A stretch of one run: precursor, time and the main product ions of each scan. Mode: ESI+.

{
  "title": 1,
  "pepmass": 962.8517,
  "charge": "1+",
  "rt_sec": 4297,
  "ms2": {"311.2255": 4, "609.5488": 9, "617.7449": 100, "623.6041": 12, "624.5976": 4, "625.7000": 6, "635.6807": 4, "641.6265": 7, "651.5378": 16, "652.5474": 9, "653.5637": 10, "654.7045": 7, "663.6368": 8, "677.6017": 11, "679.6165": 43, "680.6387": 13, "681.5625": 11, "682.5631": 9, "703.7123": 4, "705.7191": 8, "707.7389": 4, "945.8345": 100}
}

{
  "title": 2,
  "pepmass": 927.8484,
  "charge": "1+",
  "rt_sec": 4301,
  "ms2": {"267.1561": 14, "291.8478": 8, "525.4373": 25, "549.6918": 53, "617.5720": 100, "645.6057": 45, "646.8953": 54, "671.7627": 31, "672.7250": 30, "699.5286": 28, "758.9561": 18, "787.7946": 28, "798.1281": 26, "884.7211": 35, "891.6980": 17, "911.0160": 34, "917.6309": 24}
}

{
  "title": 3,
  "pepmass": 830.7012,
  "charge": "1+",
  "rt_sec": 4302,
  "ms2": {"184.1345": 100, "296.2956": 4, "299.2658": 8, "324.2201": 2, "499.6779": 11, "516.9139": 9, "578.4797": 16, "689.6101": 10, "718.5717": 4, "728.8645": 4, "774.0809": 10, "798.8989": 12, "800.5524": 3, "813.4714": 6, "816.6586": 7}
}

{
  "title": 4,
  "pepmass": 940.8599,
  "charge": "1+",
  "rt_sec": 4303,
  "ms2": {"351.2603": 5, "590.7722": 8, "593.7887": 6, "602.5889": 8, "603.5990": 5, "613.6468": 9, "627.7297": 5, "630.6268": 9, "641.6191": 6, "655.6959": 8, "656.6251": 25, "657.5999": 7, "658.6367": 18, "659.6439": 13, "683.7187": 5, "684.5575": 20, "686.5209": 11, "921.8522": 12, "922.8772": 39, "923.8693": 100, "924.9535": 9, "940.8479": 28}
}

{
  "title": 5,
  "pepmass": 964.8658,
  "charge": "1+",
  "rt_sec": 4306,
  "ms2": {"311.3825": 24, "312.3327": 20, "598.5577": 28, "602.6185": 23, "607.6349": 19, "617.7593": 18, "621.7861": 29, "627.7751": 40, "655.5666": 35, "668.4222": 23, "678.6791": 23, "680.7173": 27, "681.6986": 59, "682.7598": 21, "683.7000": 20, "712.6731": 29, "820.3745": 16, "853.7318": 23, "904.7996": 18, "946.0024": 42, "946.8151": 28, "947.9672": 100}
}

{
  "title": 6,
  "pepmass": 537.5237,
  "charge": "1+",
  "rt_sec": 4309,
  "ms2": {"113.1377": 8, "123.0941": 8, "125.0864": 2, "127.1077": 9, "137.1711": 3, "141.1610": 11, "151.1773": 4, "155.0802": 20, "169.1715": 21, "183.1611": 6, "207.2276": 2, "221.2132": 2, "225.2145": 32, "239.2545": 14, "257.3116": 3, "263.2323": 22, "281.2226": 100, "282.2069": 2, "297.3148": 32, "477.2778": 2, "504.2113": 4, "520.0954": 6}
}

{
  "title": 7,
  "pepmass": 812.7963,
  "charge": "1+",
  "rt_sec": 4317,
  "ms2": {"183.9711": 45, "355.3223": 45, "360.3035": 19, "390.4157": 42, "399.3458": 29, "474.2836": 22, "486.3714": 73, "488.3325": 100, "489.3571": 14, "496.6028": 55, "655.8309": 41, "700.8040": 32, "753.4967": 42, "782.5612": 18, "794.8197": 20, "795.5475": 54, "800.6780": 20}
}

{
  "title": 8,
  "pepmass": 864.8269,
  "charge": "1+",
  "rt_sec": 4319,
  "ms2": {"536.6354": 6, "537.5946": 3, "549.6935": 2, "551.7015": 8, "563.6951": 20, "564.7417": 57, "565.5760": 81, "566.7373": 3, "567.6467": 5, "577.6337": 10, "578.7991": 9, "579.5511": 2, "580.5383": 5, "589.6747": 12, "590.6876": 27, "591.6535": 65, "593.7157": 12, "605.4963": 3, "606.6406": 4, "846.6937": 9, "847.8467": 100, "848.7750": 4}
}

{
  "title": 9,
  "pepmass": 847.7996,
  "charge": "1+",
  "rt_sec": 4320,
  "ms2": {"185.2250": 2, "321.3713": 2, "322.3848": 9, "535.7028": 3, "563.6989": 17, "564.6097": 68, "565.6011": 44, "566.2071": 5, "567.7512": 4, "572.5670": 5, "573.5604": 8, "577.5753": 6, "578.6195": 12, "579.6128": 7, "589.7816": 18, "590.7695": 71, "591.6929": 100, "592.6935": 5, "593.7454": 2, "604.2123": 6, "605.5845": 13, "830.0371": 5}
}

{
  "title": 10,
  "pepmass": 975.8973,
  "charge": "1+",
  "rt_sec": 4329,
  "ms2": {"463.4905": 23, "549.7828": 24, "551.6901": 49, "577.6536": 45, "618.6648": 39, "627.8723": 22, "633.5533": 31, "645.7683": 32, "647.7736": 29, "650.6790": 26, "669.5911": 24, "692.6449": 28, "694.7186": 22, "704.8013": 29, "797.9662": 20, "877.6499": 32, "907.0538": 20, "932.9420": 20, "944.8987": 26, "947.0620": 22, "948.0101": 30, "958.0131": 100}
}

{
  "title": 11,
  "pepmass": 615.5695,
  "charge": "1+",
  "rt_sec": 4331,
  "ms2": {"149.1218": 40, "155.1194": 37, "235.2731": 22, "271.2183": 36, "273.2229": 60, "281.2966": 34, "289.2844": 36, "291.2970": 38, "299.3510": 100, "307.2733": 54, "309.2767": 51, "317.3072": 52, "327.2727": 47, "333.3803": 36, "335.4023": 36, "345.3054": 78, "347.3535": 70, "355.3715": 27, "373.3488": 89, "375.2769": 62, "557.5570": 36, "597.6534": 37}
}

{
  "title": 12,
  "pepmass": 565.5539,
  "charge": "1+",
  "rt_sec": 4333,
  "ms2": {"113.0923": 9, "127.1316": 11, "141.1218": 12, "151.1360": 8, "155.1884": 12, "169.1442": 29, "183.1326": 9, "197.2128": 22, "226.2838": 7, "239.2107": 17, "257.2706": 6, "267.1192": 9, "281.1934": 24, "282.3214": 10, "291.2883": 27, "297.3351": 26, "299.3396": 7, "309.3296": 100, "325.2252": 9, "327.3744": 13, "547.4122": 17, "548.4819": 11}
}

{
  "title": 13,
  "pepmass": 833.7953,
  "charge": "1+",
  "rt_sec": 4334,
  "ms2": {"97.1011": 7, "111.1164": 3, "184.0729": 100, "185.0768": 24, "186.0772": 19, "204.0423": 2, "214.7877": 2, "257.2472": 8, "271.2628": 6, "302.1503": 2, "397.1539": 2, "481.0444": 2, "589.8640": 2, "647.2012": 2, "678.1736": 2, "813.8592": 3}
}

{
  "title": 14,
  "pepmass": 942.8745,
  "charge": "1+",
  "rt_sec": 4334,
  "ms2": {"351.2842": 15, "478.4590": 12, "574.5688": 11, "575.5054": 12, "601.5985": 14, "602.4836": 23, "603.5918": 20, "631.6533": 15, "632.6404": 11, "643.7150": 14, "656.9220": 11, "658.6692": 24, "659.6713": 41, "660.7295": 63, "669.8624": 14, "675.6792": 13, "685.7174": 53, "686.6910": 100, "687.7123": 43, "923.8861": 19, "924.9241": 65, "925.9502": 99}
}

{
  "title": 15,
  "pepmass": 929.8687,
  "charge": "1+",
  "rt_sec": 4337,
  "ms2": {"459.4902": 12, "529.6681": 12, "577.7569": 38, "579.6699": 11, "591.6501": 36, "594.5544": 23, "600.4666": 24, "605.7061": 13, "607.7189": 15, "613.7111": 14, "615.9758": 21, "619.7396": 35, "645.7227": 11, "647.7229": 14, "661.8737": 18, "673.6609": 100, "675.0640": 18, "687.7960": 18, "785.3116": 14, "817.8894": 11, "870.8781": 12, "893.1038": 17}
}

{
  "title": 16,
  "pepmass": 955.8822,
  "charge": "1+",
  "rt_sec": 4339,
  "ms2": {"533.6807": 38, "543.6951": 27, "590.1859": 39, "602.5192": 78, "618.8881": 27, "629.7744": 28, "658.5474": 51, "659.4818": 56, "660.9474": 33, "672.5221": 42, "673.8254": 73, "674.7305": 85, "687.7993": 38, "714.8693": 50, "764.6743": 38, "774.7378": 31, "790.9592": 37, "894.7589": 29, "896.8640": 57, "897.8094": 100, "937.8972": 66, "938.9194": 47}
}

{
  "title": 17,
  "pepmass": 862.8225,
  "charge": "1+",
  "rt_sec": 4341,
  "ms2": {"268.3362": 10, "420.4937": 13, "549.6168": 5, "564.8516": 11, "575.5919": 21, "577.6899": 39, "579.0707": 5, "589.6361": 23, "603.2100": 21, "604.8550": 9, "605.6908": 3, "617.6456": 10, "639.5434": 30, "666.2495": 8, "781.7191": 11, "862.8145": 100}
}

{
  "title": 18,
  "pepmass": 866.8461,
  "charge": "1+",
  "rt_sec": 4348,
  "ms2": {"453.3984": 4, "503.4698": 4, "538.6522": 19, "539.5760": 15, "563.6760": 8, "564.7031": 6, "565.7046": 21, "566.6866": 36, "567.6392": 52, "579.5458": 17, "580.5953": 4, "591.7099": 10, "592.7645": 62, "593.6172": 100, "607.7054": 12, "620.6365": 4, "621.6945": 9, "711.6519": 5, "806.5996": 3, "807.8130": 6, "848.4904": 8, "849.8671": 94}
}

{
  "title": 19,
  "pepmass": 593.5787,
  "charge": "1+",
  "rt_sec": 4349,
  "ms2": {"135.1087": 20, "141.1483": 23, "155.1082": 21, "165.1844": 22, "183.2053": 22, "184.2327": 28, "235.2407": 24, "253.2565": 34, "254.2974": 27, "266.2236": 27, "281.3185": 49, "282.3291": 31, "307.3571": 56, "308.2497": 83, "309.2998": 100, "322.3568": 20, "324.3764": 38, "325.3589": 26, "336.4020": 33, "337.3748": 26, "352.3437": 21, "353.2157": 24}
}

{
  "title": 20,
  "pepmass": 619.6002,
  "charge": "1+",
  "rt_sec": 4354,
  "ms2": {"135.0335": 14, "137.1682": 17, "151.0782": 18, "153.1412": 21, "165.1863": 14, "169.1252": 11, "176.0836": 13, "177.1311": 9, "211.1416": 25, "222.1708": 12, "261.2633": 18, "289.2274": 8, "307.2727": 38, "308.2678": 21, "309.2957": 37, "335.3622": 12, "337.3808": 49, "363.4313": 100, "365.3824": 12, "377.3848": 9, "378.3103": 11, "601.5514": 50}
}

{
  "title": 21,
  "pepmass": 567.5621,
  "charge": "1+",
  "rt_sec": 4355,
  "ms2": {"109.0946": 9, "125.9027": 12, "126.9771": 13, "128.1713": 11, "137.1261": 9, "142.1515": 11, "156.2046": 10, "170.1699": 31, "183.1959": 25, "195.1274": 11, "211.1023": 14, "235.2431": 9, "253.2910": 13, "254.2815": 30, "281.1934": 14, "283.3339": 10, "292.3495": 17, "297.2683": 20, "299.2430": 13, "310.2614": 100, "311.3525": 26, "327.3759": 16}
}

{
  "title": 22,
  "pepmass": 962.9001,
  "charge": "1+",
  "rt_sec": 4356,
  "ms2": {"550.5695": 8, "551.5112": 6, "577.5227": 33, "578.5724": 85, "579.5740": 67, "605.6018": 11, "606.6025": 17, "607.6068": 16, "633.7179": 8, "634.6655": 19, "635.6193": 11, "660.6651": 12, "661.6682": 36, "662.6855": 84, "663.6752": 100, "687.6930": 14, "688.7030": 66, "689.7082": 81, "690.7123": 5, "717.7627": 6, "945.0391": 9, "945.9100": 75}
}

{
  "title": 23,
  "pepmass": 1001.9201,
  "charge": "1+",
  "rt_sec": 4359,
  "ms2": {"237.1727": 10, "427.2725": 27, "564.5704": 38, "650.7592": 37, "673.7201": 100, "690.6898": 29, "691.8226": 15, "694.7990": 25, "732.9733": 26, "733.6841": 47, "737.5178": 49, "831.1630": 17, "904.9413": 18, "919.9061": 17, "962.8893": 41, "964.1456": 38, "983.1605": 23, "984.2795": 52, "985.1842": 48}
}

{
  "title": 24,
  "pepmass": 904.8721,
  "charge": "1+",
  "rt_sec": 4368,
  "ms2": {"551.6102": 1, "577.5958": 71, "593.9454": 2, "602.8793": 7, "603.5714": 46, "604.5543": 4, "605.5989": 100, "606.7106": 3, "629.5507": 4, "631.6461": 51, "633.8180": 6, "646.0242": 5, "767.6263": 4, "846.7012": 5, "869.7134": 6, "887.1250": 4, "888.0026": 45, "888.9680": 2, "892.3862": 3}
}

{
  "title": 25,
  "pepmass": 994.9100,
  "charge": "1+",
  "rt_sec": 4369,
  "ms2": {"610.6476": 7, "613.7037": 4, "625.6501": 3, "626.7063": 6, "627.5989": 4, "645.6484": 15, "647.7370": 4, "648.7548": 23, "649.7369": 29, "690.7433": 3, "708.7146": 5, "709.7471": 4, "710.8146": 5, "711.8219": 16, "713.7823": 3, "721.8417": 4, "735.8976": 4, "736.6912": 3, "737.7950": 8, "976.0861": 4, "977.9041": 100, "978.8344": 4}
}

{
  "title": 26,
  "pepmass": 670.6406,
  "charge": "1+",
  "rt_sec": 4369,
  "ms2": {"150.0997": 31, "194.1622": 33, "197.2156": 47, "221.1080": 31, "255.1620": 30, "261.3039": 33, "332.2334": 33, "339.0233": 36, "344.3793": 31, "371.3512": 47, "374.4618": 42, "400.4078": 36, "460.4928": 30, "484.4258": 35, "492.4373": 58, "503.3744": 54, "513.4490": 57, "615.5381": 41, "642.9871": 58, "652.6395": 89, "653.4417": 100, "654.9463": 55}
}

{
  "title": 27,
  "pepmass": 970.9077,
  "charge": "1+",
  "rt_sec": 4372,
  "ms2": {"527.6158": 9, "545.7148": 8, "601.6232": 31, "602.6248": 39, "603.6644": 8, "617.5804": 6, "620.7833": 13, "621.6553": 15, "657.6329": 8, "658.7424": 9, "685.6576": 16, "686.5949": 12, "687.7654": 32, "688.7158": 18, "713.6923": 30, "714.7427": 25, "715.7086": 15, "716.7454": 6, "907.7836": 6, "951.9623": 23, "953.0994": 28, "953.9301": 100}
}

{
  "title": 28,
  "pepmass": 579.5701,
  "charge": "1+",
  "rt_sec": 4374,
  "ms2": {"123.1030": 64, "136.0547": 35, "137.1009": 31, "151.0790": 31, "155.1708": 20, "162.9590": 16, "211.0898": 32, "239.2368": 19, "248.1828": 41, "265.3173": 57, "266.2910": 37, "267.2474": 100, "282.3391": 22, "291.3358": 21, "295.3284": 21, "309.3317": 23, "321.3567": 17, "322.2903": 39, "335.2420": 36, "453.4418": 15, "455.1920": 18, "561.7037": 31}
}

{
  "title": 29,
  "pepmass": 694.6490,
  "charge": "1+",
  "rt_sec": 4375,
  "ms2": {"109.1020": 48, "116.0396": 42, "123.1177": 31, "184.0737": 100, "247.7204": 35, "259.8628": 32, "311.2946": 40, "361.1025": 35, "377.7628": 35, "392.0946": 35, "508.7516": 30, "530.7725": 38, "544.4865": 31, "640.2683": 37}
}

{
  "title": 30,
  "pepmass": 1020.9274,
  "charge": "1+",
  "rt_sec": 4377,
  "ms2": {"531.2758": 27, "663.7401": 36, "673.8374": 36, "681.4452": 25, "713.7753": 31, "721.9744": 32, "735.8396": 50, "737.5026": 31, "739.8021": 38, "863.7247": 22, "867.5732": 30, "909.7944": 27, "949.4291": 21, "960.8612": 21, "961.7427": 26, "962.5754": 21, "978.0519": 21, "982.1865": 48, "991.9717": 23, "1002.4291": 67, "1003.2086": 42, "1004.0876": 100}
}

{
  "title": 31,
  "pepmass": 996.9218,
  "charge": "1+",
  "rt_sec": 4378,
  "ms2": {"599.7111": 5, "601.6417": 4, "612.6194": 5, "613.6460": 4, "627.5942": 7, "628.6721": 4, "629.5901": 4, "641.7759": 8, "647.7079": 12, "648.6816": 13, "649.6672": 14, "674.7197": 4, "675.8303": 6, "711.7445": 4, "713.7433": 7, "714.8342": 4, "723.7278": 5, "936.6765": 7, "959.1387": 4, "978.0768": 18, "978.9670": 16, "979.9362": 100}
}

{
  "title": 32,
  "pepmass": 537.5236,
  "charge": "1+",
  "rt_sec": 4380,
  "ms2": {"99.1349": 8, "127.0987": 11, "141.1673": 49, "169.1855": 20, "179.0666": 11, "183.1511": 12, "225.2739": 35, "239.2559": 13, "253.2553": 6, "263.2522": 10, "281.1852": 100, "282.3422": 7, "297.2591": 38, "308.9041": 23, "377.4115": 9, "425.2670": 10, "477.4639": 6, "481.0834": 8, "482.2993": 11, "520.3582": 12, "528.2579": 12, "530.1506": 4}
}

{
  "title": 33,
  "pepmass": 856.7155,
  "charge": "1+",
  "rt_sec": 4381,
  "ms2": {"184.1777": 79, "419.1157": 46, "533.4001": 99, "592.6105": 53, "609.7765": 76, "624.5614": 63, "634.5348": 90, "648.6318": 43, "800.0906": 42, "822.9407": 93, "824.3584": 27, "837.9357": 100, "838.8477": 74}
}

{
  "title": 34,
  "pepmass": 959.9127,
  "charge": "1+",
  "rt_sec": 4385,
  "ms2": {"575.5792": 24, "576.5511": 28, "578.3729": 6, "593.0559": 5, "603.5509": 21, "604.7609": 15, "605.5302": 6, "606.7786": 8, "632.6560": 33, "658.9750": 17, "659.7345": 35, "660.7451": 100, "662.7645": 12, "685.7865": 16, "686.7064": 35, "687.6586": 13, "688.7952": 19, "846.7909": 5, "871.6144": 7, "921.3184": 6, "942.0742": 7, "942.9379": 40}
}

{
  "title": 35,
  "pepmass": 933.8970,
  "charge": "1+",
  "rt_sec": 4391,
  "ms2": {"549.6758": 37, "550.7294": 76, "574.6693": 71, "635.7499": 31, "653.5480": 28, "696.6243": 58, "743.9055": 57, "759.8492": 78, "835.6625": 100, "898.0193": 24}
}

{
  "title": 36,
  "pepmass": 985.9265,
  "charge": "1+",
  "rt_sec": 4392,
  "ms2": {"435.1220": 6, "487.3471": 3, "576.2412": 3, "581.6183": 4, "585.7258": 7, "657.6152": 4, "662.8666": 3, "673.7921": 3, "688.9228": 4, "702.9435": 2, "789.5629": 3, "837.9712": 6, "871.9592": 5, "908.0414": 3, "915.9169": 3, "941.5400": 3, "944.0121": 4, "950.0945": 10, "964.5342": 3, "967.1987": 32, "968.0952": 14, "985.9352": 100}
}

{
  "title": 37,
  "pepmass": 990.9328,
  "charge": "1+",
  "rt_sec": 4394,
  "ms2": {"577.5453": 25, "578.5961": 59, "579.5618": 35, "603.6583": 8, "604.6077": 24, "605.5845": 28, "606.6141": 26, "607.6010": 20, "632.6830": 4, "661.8288": 7, "662.7204": 12, "663.6693": 11, "687.6328": 5, "688.7073": 19, "689.7473": 43, "690.7141": 88, "691.7043": 100, "715.7285": 7, "716.7518": 40, "717.6951": 45, "973.0089": 10, "973.9792": 55}
}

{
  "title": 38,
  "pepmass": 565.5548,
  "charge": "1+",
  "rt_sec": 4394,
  "ms2": {"127.1699": 13, "139.1730": 7, "141.1872": 7, "169.1401": 23, "183.2142": 23, "197.1870": 15, "225.1101": 14, "239.1448": 18, "253.2892": 60, "257.1397": 10, "263.2736": 10, "281.3369": 40, "282.3250": 10, "285.2876": 7, "291.3286": 27, "297.2797": 35, "309.2878": 100, "310.1456": 7, "327.3874": 19, "480.1771": 8, "547.4987": 33, "548.4304": 24}
}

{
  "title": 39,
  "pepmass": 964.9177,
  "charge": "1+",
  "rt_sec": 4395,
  "ms2": {"550.6760": 6, "551.5284": 5, "577.6404": 57, "578.5452": 88, "579.6356": 83, "580.5424": 9, "581.6884": 6, "606.6215": 10, "607.5662": 9, "635.6263": 8, "636.6740": 4, "637.6873": 5, "661.6843": 7, "662.8179": 14, "663.7871": 36, "664.7664": 74, "665.8032": 100, "689.7607": 19, "690.8102": 48, "691.6936": 91, "692.8224": 9, "947.9554": 37}
}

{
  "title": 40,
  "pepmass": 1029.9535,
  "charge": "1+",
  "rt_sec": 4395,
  "ms2": {"239.7377": 26, "388.2877": 14, "435.2530": 24, "444.4268": 12, "565.5824": 31, "745.8805": 32, "755.9042": 74, "859.9410": 12, "860.8577": 10, "877.8379": 26, "901.8292": 17, "915.0444": 25, "916.7739": 35, "993.9607": 15, "998.9329": 44, "999.8656": 24, "1006.3634": 24, "1010.9851": 100, "1012.0853": 74, "1020.9680": 23}
}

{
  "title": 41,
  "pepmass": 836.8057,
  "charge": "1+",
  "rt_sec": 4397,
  "ms2": {"363.4493": 27, "387.3789": 17, "410.4657": 15, "477.4624": 16, "513.4230": 35, "528.6478": 16, "553.7228": 20, "563.5530": 71, "565.7469": 23, "577.9250": 33, "623.6626": 15, "653.5516": 25, "682.8428": 32, "709.5807": 18, "734.9674": 25, "752.0239": 38, "765.5835": 32, "805.7285": 17, "813.1385": 21, "818.8958": 100, "819.9012": 68, "821.6476": 31}
}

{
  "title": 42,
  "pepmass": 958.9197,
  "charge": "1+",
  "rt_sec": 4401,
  "ms2": {"263.2689": 9, "549.6205": 7, "577.4027": 19, "590.7103": 5, "603.6832": 28, "629.7843": 18, "631.6532": 19, "634.8719": 6, "657.8004": 7, "659.6921": 100, "661.6908": 8, "673.7097": 7, "687.7456": 30, "774.7733": 9, "785.6224": 7, "846.9995": 5, "863.7306": 7, "912.8459": 5, "915.2111": 18, "923.8650": 11, "940.5402": 40, "941.9342": 56}
}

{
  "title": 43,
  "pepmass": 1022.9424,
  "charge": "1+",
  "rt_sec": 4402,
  "ms2": {"653.5930": 6, "654.5035": 4, "673.6771": 32, "675.7499": 14, "676.7888": 14, "677.6663": 20, "683.6752": 6, "712.6077": 4, "713.7155": 5, "723.7567": 4, "737.7893": 8, "738.5955": 7, "739.6902": 11, "741.8114": 9, "765.7264": 4, "767.4906": 5, "962.8052": 3, "963.6719": 4, "987.1648": 5, "1003.6375": 5, "1004.3428": 5, "1005.9244": 100}
}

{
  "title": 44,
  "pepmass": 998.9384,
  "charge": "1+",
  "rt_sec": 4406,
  "ms2": {"601.5540": 38, "602.6383": 23, "614.7289": 8, "629.6050": 15, "630.7910": 16, "631.5914": 11, "641.6133": 7, "648.7418": 7, "649.6573": 11, "713.6018": 15, "714.9341": 11, "715.7568": 10, "716.6816": 20, "724.6719": 7, "741.8906": 18, "742.8226": 9, "858.3036": 7, "963.0179": 6, "970.3024": 6, "980.0465": 34, "980.9756": 34, "982.0651": 100}
}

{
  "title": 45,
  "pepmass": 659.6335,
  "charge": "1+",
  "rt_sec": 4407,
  "ms2": {"149.0472": 12, "151.1606": 9, "177.0967": 8, "179.1046": 8, "191.1252": 9, "193.1461": 7, "205.2330": 10, "233.2281": 9, "247.2828": 14, "265.2238": 35, "289.3355": 7, "293.2062": 18, "303.3129": 14, "307.3376": 7, "321.3497": 32, "349.2917": 12, "359.3632": 59, "363.4016": 13, "377.4563": 100, "405.4714": 17, "585.7525": 10, "641.8054": 14}
}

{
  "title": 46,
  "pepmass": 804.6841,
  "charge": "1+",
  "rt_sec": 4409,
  "ms2": {"183.9830": 98, "494.4262": 100, "540.7379": 41, "548.6272": 12, "553.0941": 33, "567.7115": 82, "594.6864": 27, "611.3347": 20, "681.8093": 28, "683.9225": 30, "762.4409": 52, "768.9397": 18, "779.0972": 41, "785.1621": 60, "787.9717": 6, "793.9568": 29}
}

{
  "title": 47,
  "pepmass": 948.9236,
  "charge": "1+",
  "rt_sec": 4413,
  "ms2": {"563.6271": 10, "564.6851": 12, "565.7440": 7, "577.6303": 5, "578.5952": 6, "579.7128": 7, "591.7781": 6, "592.6687": 5, "593.7667": 4, "620.7437": 7, "647.7682": 10, "648.7133": 26, "649.6959": 46, "662.1627": 8, "663.4124": 4, "673.9575": 8, "674.7273": 48, "675.7074": 73, "677.7654": 11, "688.7816": 4, "930.8544": 12, "931.9888": 100}
}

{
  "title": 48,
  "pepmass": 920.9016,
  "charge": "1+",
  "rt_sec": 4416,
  "ms2": {"217.1140": 13, "252.0231": 15, "579.4686": 27, "620.4325": 27, "648.4858": 100, "651.7990": 41, "757.7391": 45, "864.6400": 21, "886.7081": 20, "903.1233": 72, "905.0011": 77}
}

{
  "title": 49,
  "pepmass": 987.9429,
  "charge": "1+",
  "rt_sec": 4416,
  "ms2": {"388.0312": 17, "538.9293": 20, "568.5955": 18, "603.4053": 38, "658.5031": 24, "662.4115": 22, "687.6847": 32, "688.9197": 26, "711.5228": 20, "712.4091": 35, "732.0695": 48, "804.8390": 52, "873.9476": 28, "883.6072": 26, "899.2953": 25, "914.9510": 37, "925.5323": 36, "926.5120": 46, "948.1101": 19, "952.2587": 44, "969.9781": 48, "971.0366": 100}
}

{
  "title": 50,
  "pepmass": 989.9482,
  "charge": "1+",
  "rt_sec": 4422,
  "ms2": {"441.4360": 23, "563.2385": 18, "577.5688": 32, "578.6268": 42, "604.6464": 25, "606.9922": 18, "619.7162": 16, "623.4944": 17, "662.6008": 39, "690.6586": 100, "716.9219": 45, "792.7860": 19, "901.0970": 17, "945.1095": 21, "954.9686": 20, "962.0591": 22, "963.1737": 49, "965.2584": 18, "970.8817": 45, "971.8613": 77, "973.0308": 45, "974.7253": 27}
}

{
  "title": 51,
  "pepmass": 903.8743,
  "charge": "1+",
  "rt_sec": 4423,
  "ms2": {"223.1813": 2, "535.5779": 3, "537.5489": 2, "551.5840": 9, "563.6959": 10, "565.4718": 3, "591.5292": 2, "593.3965": 8, "603.4504": 3, "604.5059": 4, "605.5391": 3, "619.5530": 4, "621.6505": 7, "633.7450": 3, "647.7432": 100, "661.6713": 3, "675.7861": 8, "710.1002": 1, "766.7209": 1, "867.8473": 4, "886.0607": 3, "890.3130": 2}
}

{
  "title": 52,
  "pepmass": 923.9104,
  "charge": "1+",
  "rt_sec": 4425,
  "ms2": {"514.4772": 13, "537.6073": 13, "586.3820": 12, "591.5451": 14, "593.6129": 14, "602.5896": 17, "621.7528": 12, "622.8197": 16, "635.7071": 16, "640.6324": 13, "649.5278": 21, "650.6443": 37, "664.7189": 14, "667.6102": 22, "770.1604": 12, "841.8706": 12, "863.9044": 17, "864.8534": 13, "900.1040": 12, "905.9736": 100, "906.9283": 81, "907.7634": 13}
}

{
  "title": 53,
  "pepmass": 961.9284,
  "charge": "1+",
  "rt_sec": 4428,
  "ms2": {"240.1706": 20, "353.3716": 29, "371.3613": 32, "404.1534": 21, "490.7794": 24, "495.3752": 23, "586.8411": 15, "625.7411": 22, "655.6505": 37, "681.7857": 63, "690.8092": 41, "695.7766": 28, "707.7007": 42, "850.9158": 44, "854.0320": 13, "893.0907": 74, "920.4874": 75, "924.2554": 41, "935.8539": 18, "942.2520": 23, "944.7097": 100, "946.0861": 53}
}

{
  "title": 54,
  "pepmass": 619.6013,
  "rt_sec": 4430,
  "ms2": {"141.0522": 22, "169.1520": 30, "202.2517": 12, "233.1892": 16, "251.2220": 18, "253.3102": 24, "265.1898": 30, "274.2808": 10, "281.2864": 100, "309.1588": 23, "319.3347": 22, "323.3926": 34, "337.3323": 10, "349.3680": 15, "363.3406": 36, "369.3248": 9, "379.4447": 14, "391.4274": 22, "522.5062": 9, "559.0945": 16, "579.3665": 14, "601.4643": 68}
}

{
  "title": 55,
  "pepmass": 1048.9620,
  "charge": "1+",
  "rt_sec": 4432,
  "ms2": {"651.4927": 25, "652.6603": 18, "653.5052": 30, "680.6495": 47, "710.7092": 22, "738.7189": 68, "740.7871": 59, "765.8550": 15, "766.9235": 100, "768.5695": 16, "793.7855": 15, "806.9449": 15, "861.0487": 14, "966.6364": 15, "987.6677": 14, "988.7826": 29, "1005.5692": 19, "1007.3038": 35, "1011.2755": 24, "1030.9219": 75, "1032.1609": 53, "1039.9838": 19}
}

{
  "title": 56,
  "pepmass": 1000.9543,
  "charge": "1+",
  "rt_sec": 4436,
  "ms2": {"95.0854": 12, "98.8822": 9, "127.0278": 11, "184.0729": 100, "191.1222": 10, "222.8324": 10, "236.2339": 9, "238.2887": 11, "313.3630": 10, "333.7231": 11, "435.8681": 10, "460.0608": 10, "580.5099": 11, "701.6411": 15, "717.8870": 11, "737.3502": 13, "787.7171": 10}
}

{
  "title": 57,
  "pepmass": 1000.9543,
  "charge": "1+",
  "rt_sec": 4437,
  "ms2": {"374.9944": 13, "603.7384": 30, "633.7220": 53, "672.6085": 13, "686.0443": 16, "693.2814": 17, "698.0209": 17, "699.8820": 14, "701.9983": 66, "703.8059": 14, "726.8215": 18, "777.1310": 18, "889.9091": 20, "915.0861": 37, "916.2834": 14, "940.7183": 20, "963.1868": 13, "965.5039": 26, "966.7501": 21, "982.3055": 76, "983.1135": 53, "984.0756": 100}
}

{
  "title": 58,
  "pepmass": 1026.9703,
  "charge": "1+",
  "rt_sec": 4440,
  "ms2": {"589.5842": 5, "614.6860": 3, "617.7075": 4, "631.6261": 6, "643.6674": 4, "645.7571": 6, "675.8174": 5, "676.7327": 11, "677.6729": 14, "699.7683": 6, "727.8007": 9, "739.6210": 4, "741.7006": 3, "753.7690": 3, "767.7742": 4, "953.8970": 3, "966.9836": 8, "991.6350": 5, "997.8488": 3, "1008.1815": 5, "1009.4360": 36, "1010.0914": 100}
}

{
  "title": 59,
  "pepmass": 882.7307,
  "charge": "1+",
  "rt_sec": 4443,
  "ms2": {"441.0388": 14, "510.4929": 20, "528.4189": 18, "599.8591": 16, "625.6866": 18, "645.9491": 18, "770.7822": 16, "793.3423": 10, "804.9424": 11, "823.0490": 27, "828.9941": 13, "846.9509": 23, "851.1689": 25, "863.7921": 32, "865.0048": 100, "866.0510": 12}
}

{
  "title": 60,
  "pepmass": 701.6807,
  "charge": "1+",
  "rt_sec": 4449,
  "ms2": {"179.0994": 6, "181.1566": 7, "193.1852": 9, "205.1598": 11, "219.2485": 10, "221.1736": 7, "233.1801": 16, "247.2508": 14, "275.2559": 13, "289.1637": 22, "293.2344": 8, "307.2559": 72, "317.3195": 15, "335.3484": 16, "345.3329": 11, "363.3963": 14, "373.3721": 78, "391.4574": 100, "401.3686": 45, "419.4969": 87, "433.4927": 12, "683.7458": 34}
}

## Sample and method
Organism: Homo sapiens
MS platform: LTQ Orbitrap Velos
Strain: Calu-3
Material: cultured lung cells, lipid extract
Extract: MPLEx chloroform/methanol, organic phase (lipids)
Treatment: mock infection
Time: 24 h
Method: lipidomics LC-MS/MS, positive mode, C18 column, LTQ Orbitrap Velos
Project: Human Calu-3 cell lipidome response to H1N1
